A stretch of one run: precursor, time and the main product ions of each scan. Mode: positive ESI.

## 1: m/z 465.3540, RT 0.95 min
strong, 25-100%: 59.0636 429.3417 447.3360 448.2072 465.3511 | medium, 5-25%: 165.0322 173.0976 195.0407 271.2079 283.2420 349.1006 354.1965 361.2447 405.1491 405.2375 411.3171 421.0186 448.2382 | weak, 0-5%: 67.0572 161.1276 195.0317 229.1860 291.2284 401.3408

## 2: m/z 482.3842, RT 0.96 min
strong, 25-100%: 195.0362 283.1730 401.3396 411.3217 429.3354 447.3464 465.3570 | medium, 5-25%: 116.9676 133.0882 147.1156 161.1262 279.2267 301.2578 307.2274 313.2513 315.2317 317.2360 349.2773 381.1440 383.3432 387.3203 403.3606 419.3465 429.3653 447.3921 465.3922 | weak, 0-5%: 89.0616 99.0832 243.1709 255.2004 258.0060 289.2178 329.2680 331.2686 405.3401 419.3248

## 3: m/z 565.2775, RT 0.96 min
strong, 25-100%: 565.2764 | medium, 5-25%: 59.0634 195.0332 371.0617 393.0851 449.1457 505.3094 509.2225 | weak, 0-5%: 60.0674 116.9689 134.9780 329.0117 371.0400 444.9763 460.9550 505.3350 506.2207 509.1781 509.2005

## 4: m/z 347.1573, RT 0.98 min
strong, 25-100%: 347.1560 | medium, 5-25%: 59.0617 91.0546 181.0981 198.1282 220.9700 285.0229 303.0378 | weak, 0-5%: 60.0658 116.9680 164.9859 179.9991 227.0066 240.0787 329.2462

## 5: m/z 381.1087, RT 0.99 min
strong, 25-100%: 381.1054 | medium, 5-25%: 172.9444 239.0007 239.1360 260.9493 260.9644 278.9721 298.9584 | weak, 0-5%: 59.0729 239.0138 321.0000 321.0203

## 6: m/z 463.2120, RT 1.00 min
strong, 25-100%: 463.2131 | medium, 5-25%: 59.0622 376.2546 445.3381 | weak, 0-5%: 88.0767 147.1299 227.0480 293.1825 342.0182 365.1311 403.1289 404.1475 407.0737 418.9332 427.3245 428.3039 445.3643

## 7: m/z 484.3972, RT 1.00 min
strong, 25-100%: 403.3587 413.3383 431.3497 449.3652 467.3715 484.3936 | medium, 5-25%: 119.0935 149.1361 161.1297 205.1545 279.2459 290.2736 317.2532 331.2763 343.2755 367.3149 385.3380 389.3321 389.3503 | weak, 0-5%: 121.1025 147.1145 177.1748 195.0367 219.2113 257.0005 277.2263 279.2291 291.2218 319.2489 333.2700 377.3456 383.2436 387.3256 395.3302 395.3396 467.4174

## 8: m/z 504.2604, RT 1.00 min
strong, 25-100%: 281.2536 383.9659 443.9926 461.9946 487.4062 504.2593 | medium, 5-25%: 100.1124 100.1227 133.0875 153.1275 171.1359 245.2203 281.2365 295.9693 299.2567 339.9796 383.9831 407.3386 487.3881

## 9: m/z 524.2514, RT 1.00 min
strong, 25-100%: 395.1046 451.1615 | medium, 5-25%: 331.1310 339.0337 377.0875 433.1548 507.2271 524.2565 | weak, 0-5%: 165.0315 175.0145 223.1711 321.0346 387.1886 387.2084 507.4025

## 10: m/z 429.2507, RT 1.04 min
strong, 25-100%: 59.0629 369.0091 371.0526 429.2567 | medium, 5-25%: 116.9776 193.0125 195.0351 309.0639 309.1830 371.3297 372.1678 383.3271 383.3417 | weak, 0-5%: 175.1542 368.9796 369.2263

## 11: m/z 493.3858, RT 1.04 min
strong, 25-100%: 195.0386 420.2392 475.3784 476.2991 493.3906 | medium, 5-25%: 217.0077 234.1649 238.9928 275.1940 298.1605 308.0977 308.1193 363.1780 364.1663 364.1855 420.2784 433.0246 433.1230 476.2585

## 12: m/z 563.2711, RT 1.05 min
strong, 25-100%: 563.2670 | medium, 5-25%: 59.0620 459.1758 503.3187 | weak, 0-5%: 237.1113 337.2050 380.9024 400.2862 503.2839 505.2679 527.2697 527.2980 545.3975

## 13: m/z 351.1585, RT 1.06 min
strong, 25-100%: 193.0641 277.0884 | medium, 5-25%: 202.0744 221.0911 221.1071 231.0762 233.0706 246.8876 259.0722 259.0851

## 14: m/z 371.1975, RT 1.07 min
strong, 25-100%: 59.0624 116.9692 175.0133 195.0365 251.0062 268.2678 293.0132 315.1348 371.1961 | medium, 5-25%: 135.0016 152.9921 268.2480 310.9978 315.1211 | weak, 0-5%: 71.0946 259.0623

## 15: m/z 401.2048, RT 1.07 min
strong, 25-100%: 59.0632 296.9604 301.1318 340.9393 | medium, 5-25%: 88.0732 185.1305 187.0529 187.1638 193.1913 214.9531 229.0557 243.1136 271.2172 296.9468 340.9623 | weak, 0-5%: 149.0973

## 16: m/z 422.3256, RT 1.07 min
strong, 25-100%: 349.0961 405.1609 422.3272 | medium, 5-25%: 144.1018 293.0358 377.2642 | weak, 0-5%: 67.0576 81.0694 85.0279 149.0258 175.0110 175.0266 195.0311 215.1400 216.9988 250.1785 258.0219 301.9810 327.2557 341.2946 359.3008 363.2546 369.2816 387.2855 405.2444

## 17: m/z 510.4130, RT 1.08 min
strong, 25-100%: 439.3576 457.3672 475.3706 493.3764 | medium, 5-25%: 133.0956 274.2670 274.2794 280.9841 285.1787 331.1274 331.2571 411.3507 421.3374 429.3582 457.3380 457.3877 493.3014 493.3971 510.4100 | weak, 0-5%: 121.1183 157.1024 161.1334 189.1633 340.2798 429.3730 451.1451

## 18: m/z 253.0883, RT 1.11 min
strong, 25-100%: 59.0629 116.9677 195.0356 | medium, 5-25%: 114.9520 253.0896 | weak, 0-5%: 88.9375 134.9796 152.9873

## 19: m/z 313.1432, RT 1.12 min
strong, 25-100%: 91.0561 149.0231 205.0870 313.1399 | medium, 5-25%: 65.0418 239.0685 295.2351 | weak, 0-5%: 118.0825 270.9060 277.2130 296.2209

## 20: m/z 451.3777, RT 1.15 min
strong, 25-100%: 59.0613 195.0290 389.3295 390.9714 415.3245 415.3515 415.3731 433.3412 434.1655 451.3717 | medium, 5-25%: 67.0587 83.0944 147.1134 173.0798 265.1950 330.9630 433.3176 | weak, 0-5%: 100.1126 123.1168

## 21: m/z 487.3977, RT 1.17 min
strong, 25-100%: 263.2370 281.2536 324.9059 406.3843 434.3707 452.3733 469.3514 487.4043 | medium, 5-25%: 153.1309 171.1329 175.1507 195.0356 209.1132 281.2379 299.2537 388.2497 416.3712 | weak, 0-5%: 146.8704

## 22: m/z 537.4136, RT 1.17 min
strong, 25-100%: 281.0445 372.9393 390.3033 466.3775 484.3878 502.3976 519.3926 520.2449 520.3959 537.4178 | medium, 5-25%: 59.0614 106.0732 133.0788 224.1660 259.0611 277.2233 279.2255 282.0543 293.2718 355.0522 372.9802 389.3539 473.3915 501.3843 502.3761 535.6239 | weak, 0-5%: 79.0537 151.0743 259.1122 343.2332 414.9521 477.2870 477.3301 483.3773 501.4153 520.4210

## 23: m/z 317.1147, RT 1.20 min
strong, 25-100%: 256.9674 317.1159 | medium, 5-25%: 98.9799 196.9086 196.9541 264.2363 282.2516 300.2665 | weak, 0-5%: 83.0854 124.1195 154.9305 172.9452 196.9265 236.2420 257.0399 274.9691

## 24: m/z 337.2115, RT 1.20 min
strong, 25-100%: 59.0626 279.0893 337.2071 | medium, 5-25%: 216.9456 277.0301 | weak, 0-5%: 79.0599 201.0524 274.9709

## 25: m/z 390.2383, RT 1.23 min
strong, 25-100%: 306.1810 390.2362 | medium, 5-25%: 57.0724 116.9678 195.0349 196.0400 372.0598 | weak, 0-5%: 85.0686 117.9683 117.9749 134.9741 222.1221 223.1027 291.1785 329.9747 355.2747 373.3013

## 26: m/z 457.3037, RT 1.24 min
strong, 25-100%: 59.0631 314.9805 314.9938 337.2029 396.9897 404.3314 422.3250 | medium, 5-25%: 81.0706 232.9841 396.1392 396.9078 397.2467 404.3470 457.3077 | weak, 0-5%: 81.0449 210.1899 295.1912 421.3554

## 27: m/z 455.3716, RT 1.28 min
strong, 25-100%: 319.2622 391.3636 395.3622 401.3397 401.3847 419.3464 437.3719 | medium, 5-25%: 59.0641 233.2065 293.0038 317.3279 377.3499 395.3493 401.3635 438.3205 | weak, 0-5%: 135.1174 185.0710

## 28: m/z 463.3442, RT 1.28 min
strong, 25-100%: 463.3460 | medium, 5-25%: 59.0637 195.0279 211.1377 223.1653 224.1747 272.2106 301.1416 341.0118 342.0104 376.2500 376.2734 410.3031 427.3095 427.3408 428.3287 430.1052 445.3445 446.1051 446.3230 | weak, 0-5%: 59.0730 88.0718 163.1449 446.1364 446.3391

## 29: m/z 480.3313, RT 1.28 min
strong, 25-100%: 133.0851 195.0397 207.0399 221.1610 223.0634 281.0528 337.2787 339.2800 463.1121 480.3314 | medium, 5-25%: 81.0673 88.0724 177.1175 223.0719 223.1710 291.2224 297.0776 339.2683 339.2945 359.9423 399.3318 427.3175 445.3365 445.3602 | weak, 0-5%: 266.9978

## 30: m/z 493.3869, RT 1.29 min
strong, 25-100%: 195.0380 217.0153 239.0030 307.1115 364.1812 420.2546 475.3808 476.3000 | medium, 5-25%: 252.0504 308.1274 363.1559 420.2358 476.3256

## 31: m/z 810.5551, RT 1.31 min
strong, 25-100%: 616.1747 810.5531 | medium, 5-25%: 793.5270 | weak, 0-5%: 133.0873 177.1137 247.2051 291.2309 557.1484 557.1784 614.2012 793.5832

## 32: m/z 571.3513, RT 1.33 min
strong, 25-100%: 184.0720 571.3568 | medium, 5-25%: 185.0796 186.0850 195.0368 553.3511 554.4001 | weak, 0-5%: 59.0622 59.0677 104.1083 177.1126 186.0721 371.2249 372.2249 390.9721 553.3312

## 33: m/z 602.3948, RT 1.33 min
strong, 25-100%: 544.3375 | medium, 5-25%: 184.0726 526.3224 602.3918 | weak, 0-5%: 104.1076

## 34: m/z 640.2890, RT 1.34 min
strong, 25-100%: 542.3211 558.2933 640.2961 | medium, 5-25%: 477.1864 483.2386 537.1969 580.2707 605.4580 623.4415 | weak, 0-5%: 59.0664 104.1103 203.0057 262.0703 262.0863 413.2254 483.2662 484.2409 499.2166 499.2399 506.7391 556.3015 566.3191

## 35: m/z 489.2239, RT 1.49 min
strong, 25-100%: 59.0633 489.2263 | medium, 5-25%: 195.0368 209.1145 237.0842 294.9984 303.2322 321.2430 418.3690 418.3847 431.1731 472.3878 | weak, 0-5%: 100.1102 105.0703 116.9678 211.1341 232.9862 267.1655 295.1401 295.2431 301.2229 324.2658 325.2052 368.9903 369.1568 389.2661 392.3476 429.1599 429.1784 429.2047 429.2348 436.3768 436.3978 454.3910 471.3242 472.3640

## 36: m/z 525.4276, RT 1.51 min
strong, 25-100%: 59.0624 482.2350 525.4257 | medium, 5-25%: 195.0368 337.2684 425.1720 452.2308 464.2186 465.1776 465.1960 465.2910 466.2765 481.2382 | weak, 0-5%: 104.1056 126.0989 176.9929 273.0174 295.1995 331.0791 331.1982 331.2255 331.2448 369.2675 383.1615 387.1957 405.1358 433.1360 439.1857 465.1040 466.2595 471.4297 472.3594 481.2006 483.1716 508.3082 508.3750

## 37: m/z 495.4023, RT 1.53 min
strong, 25-100%: 217.0166 267.1648 | medium, 5-25%: 184.0753 195.0358 217.0401 301.0713 301.1484 301.2042 374.9239 374.9840 375.0047 375.1322 415.3251 439.3809 441.3725 453.1577 454.1580 459.3943 460.2605 460.3650 478.3442 495.4010 | weak, 0-5%: 59.0670 165.1630 375.1590

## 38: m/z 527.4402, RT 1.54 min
strong, 25-100%: 59.0627 527.4414 | weak, 0-5%: 134.0934 184.0695 195.0426 217.0192 219.1817 238.9980 298.9980 327.2041 328.2072 333.2784 409.2171 468.2693 469.1656 491.3102 525.7620

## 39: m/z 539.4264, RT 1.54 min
strong, 25-100%: 504.4185 521.4240 522.4103 539.4333 | medium, 5-25%: 111.0494 343.2698 373.2970 379.2898 391.3518 391.3719 393.3658 467.3772 468.4108 479.1521 486.4157 503.3798 503.4043 503.4280 | weak, 0-5%: 59.0676 83.0903 101.0611 111.1216 125.1301 163.1514 263.2330 265.2209 271.1944 328.2296 345.2395 345.2762 385.3026 391.1269 393.2986 421.3292 479.3046 503.3701

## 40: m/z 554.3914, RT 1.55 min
strong, 25-100%: 184.0734 496.3397 | medium, 5-25%: 554.3911 | weak, 0-5%: 478.3306 519.4103 537.4261

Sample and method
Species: Homo sapiens
Time: baseline before first ECT
Method: QTOF positive mode
Material: blood plasma
Clinical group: treatment-resistant depression
Treatment: electroconvulsive therapy
Project: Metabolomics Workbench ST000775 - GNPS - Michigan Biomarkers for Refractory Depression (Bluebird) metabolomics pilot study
